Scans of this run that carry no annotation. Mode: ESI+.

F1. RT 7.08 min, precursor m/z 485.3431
BIG PEAKS (>25%)	485.346
MID-SIZE PEAKS (5-25%)	121.072	170.075	261.121	368.923	483.319
SMALL PEAKS (<5%)	93.077	108.087	120.076	133.103	137.091	138.074	152.034	156.057	181.043	184.068	194.941	215.110	260.167	289.213	313.164	345.226	351.109	354.750	369.214	383.222	398.265	404.785	405.137	428.242	440.223	441.213	442.234	465.308	466.317	467.263

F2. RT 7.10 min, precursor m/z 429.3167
BIG PEAKS (>25%)	429.322
MID-SIZE PEAKS (5-25%)	105.071	109.065	118.977	120.985	133.100	135.111	138.999	139.074	144.101	155.146	157.101	158.963	184.076	187.155	189.004	195.135	199.151	216.178	224.919	226.941	234.157	246.241	246.916	259.093	265.066	272.203	282.159	283.245	287.186	307.230	311.292	358.271	386.189	389.257	427.267

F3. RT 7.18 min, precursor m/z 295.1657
BIG PEAKS (>25%)	142.086
MID-SIZE PEAKS (5-25%)	109.101	111.081	119.014	138.137	139.074	143.080	153.088	155.020	158.932	158.962	166.071	168.108	172.144	179.035	186.925	195.171	197.080	212.201	213.048	225.958	232.940	253.080	265.114	267.082	270.118

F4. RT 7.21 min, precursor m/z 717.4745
BIG PEAKS (>25%)	717.478
MID-SIZE PEAKS (5-25%)	109.064	155.069	171.104	225.131	227.175	257.180	297.238	298.203	299.200	363.185	365.080	378.940	379.285	379.898	385.178	386.180	391.198	412.339	419.291	420.188	421.242	429.805	443.306	445.021	451.138	453.170	463.296	467.323	531.246	543.364	648.102	653.407	680.112	695.793	715.485

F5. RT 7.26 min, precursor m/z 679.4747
BIG PEAKS (>25%)	679.476
MID-SIZE PEAKS (5-25%)	133.069	137.061	184.068	185.104	201.141	215.127	220.934	222.169	270.976	329.195	337.194	342.219	343.236	344.990	347.219	353.192	353.271	393.296	402.210	404.829	408.851	419.311	431.159	453.860	461.238	469.368	481.069	490.028	531.342	559.991	562.211	580.444	636.315	643.469	677.380

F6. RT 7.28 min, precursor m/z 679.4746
BIG PEAKS (>25%)	200.953	677.402	679.479
MID-SIZE PEAKS (5-25%)	184.077	201.949	230.015	267.117	291.047	296.258	297.166	304.282	304.842	320.896	350.904	351.187	351.239	353.206	361.246	362.927	367.266	370.232	377.265	381.125	387.186	397.177	405.293	411.217	451.244	491.051	510.913	538.116	607.433	631.215	635.377	677.308	677.359

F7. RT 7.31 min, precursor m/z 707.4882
BIG PEAKS (>25%)	707.492
MID-SIZE PEAKS (5-25%)	195.102	217.044	217.126	227.181	237.111	259.933	265.173	293.237	297.185	301.124	317.213	356.240	365.179	401.185	409.201	412.303	415.177	429.355	433.151	453.220	456.965	467.387	477.975	570.385	573.084	608.486	611.290	619.287	631.165	665.376	672.283	688.264	703.061	705.357	705.486

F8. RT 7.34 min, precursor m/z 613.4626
BIG PEAKS (>25%)	613.461
MID-SIZE PEAKS (5-25%)	97.064	101.003	112.996	155.022	167.106	209.115	211.101	221.117	226.953	236.116	282.149	287.142	301.135	305.248	306.170	311.184	317.100	321.881	325.210	422.263	433.335	439.155	444.258	449.145	457.229	466.140	497.147	521.148	527.299	531.328	540.251	549.183	551.181	552.175	597.371

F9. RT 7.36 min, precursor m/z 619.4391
BIG PEAKS (>25%)	619.437
MID-SIZE PEAKS (5-25%)	107.967	121.101	152.973	210.096	231.013	247.006	316.144	317.128	317.171	319.176	337.231	338.160	340.143	357.238	372.180	376.940	409.757	431.238	451.228	498.151	518.285	526.385	545.205	548.345	561.212	564.233	573.208	577.165	579.276	599.368	605.245	605.397	616.576	617.328	617.440

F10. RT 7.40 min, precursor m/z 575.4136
BIG PEAKS (>25%)	575.409
MID-SIZE PEAKS (5-25%)	92.056	107.969	119.081	135.085	182.092	195.116	199.044	211.034	220.940	291.130	315.178	320.222	322.903	333.197	343.199	352.165	361.195	363.223	372.721	391.270	398.753	401.257	401.285	443.264	445.257	449.293	459.240	468.154	478.212	495.337	496.351	507.316	519.160	573.393	573.870

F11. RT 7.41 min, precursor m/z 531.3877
BIG PEAKS (>25%)	531.386
MID-SIZE PEAKS (5-25%)	149.062	155.010	183.175	209.119	211.057	222.151	269.037	271.009	295.149	317.206	329.213	343.194	361.197	367.247	384.216	387.402	399.274	401.268	411.176	412.190	429.203	430.292	443.345	451.202	463.266	465.355	473.305	480.489	529.420
SMALL PEAKS (<5%)	124.033	161.130	327.929	348.202	469.282	473.192

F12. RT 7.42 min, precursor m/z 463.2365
BIG PEAKS (>25%)	343.194	344.197	361.208
MID-SIZE PEAKS (5-25%)	110.108	121.100	125.095	129.988	131.004	153.128	161.029	165.027	167.026	178.022	201.130	224.069	240.102	250.097	261.118	328.311	345.220	361.106	362.211	363.242	375.261	381.226	385.172	389.158	389.312	393.201	394.236	399.226	403.273	415.266	434.268	439.159	461.255

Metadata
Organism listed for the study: Scleractinia
MS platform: maXis
Preparation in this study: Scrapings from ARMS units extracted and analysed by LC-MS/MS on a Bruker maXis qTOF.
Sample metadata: material: ARMS unit scrapings; method: maXis qTOF LC-MS; setting: coral reef with pH gradient, Papua New Guinea
Dataset: Papua New Guinea pH gradient ARMS
